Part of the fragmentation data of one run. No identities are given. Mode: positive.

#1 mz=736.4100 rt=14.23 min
169.101   180
173.060   211
177.091   179
177.112   205
195.101   247
211.148   336
212.152   250
217.086   579
239.127   999
367.212   190

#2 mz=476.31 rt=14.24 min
105.034   220
113.060   999
114.063   74
133.086   693
167.070   90
173.060   99
175.076   79
177.112   130
197.117   159
241.143   82

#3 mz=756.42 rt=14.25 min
167.070   472
173.060   999
175.076   377
177.112   612
239.128   506
241.143   366
255.138   503
295.169   435
323.163   676
413.195   858

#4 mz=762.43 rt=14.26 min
113.060   999
114.063   66
133.086   393
169.101   95
173.060   89
175.076   72
177.112   72
197.096   72
211.148   89
239.127   122

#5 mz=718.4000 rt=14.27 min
169.101   738
173.060   840
175.076   587
177.112   864
197.096   783
211.148   883
239.127   842
241.143   602
287.128   999
289.144   563

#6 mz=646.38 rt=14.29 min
169.101   362
173.060   113
211.148   999
212.152   224
217.086   118
221.133   137
255.138   538
256.141   149
283.169   224
327.159   268

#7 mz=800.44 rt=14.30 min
173.060   999
177.112   619
195.080   404
239.128   483
241.143   421
255.138   509
295.169   431
323.164   830
367.185   429
413.195   925

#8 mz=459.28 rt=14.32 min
105.034   177
113.060   999
114.063   98
133.086   360
151.112   62
169.101   135
173.060   109
179.107   76
197.118   90
211.148   138

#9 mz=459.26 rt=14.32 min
105.034   164
113.060   999
114.063   94
133.086   357
151.112   62
169.101   134
173.060   106
179.107   75
197.117   88
211.148   121

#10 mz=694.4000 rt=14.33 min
149.096   128
151.112   167
173.060   165
177.091   167
179.107   315
195.102   296
197.117   588
239.128   999
240.131   151
241.143   806

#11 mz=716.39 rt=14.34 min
169.101   454
173.060   396
175.076   257
177.112   311
211.148   999
227.201   272
239.128   399
255.138   324
287.128   233
327.160   388

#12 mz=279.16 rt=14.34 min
90.948   35
113.060   38
118.943   162
136.953   153
149.023   761
150.027   74
160.989   492
177.005   49
179.000   999
180.002   61

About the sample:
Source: Theonella swinhoei
Mass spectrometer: Q Exactive
Preparation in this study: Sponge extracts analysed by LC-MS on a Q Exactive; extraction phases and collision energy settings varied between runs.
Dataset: Theonella swinhoei (white chemotype)
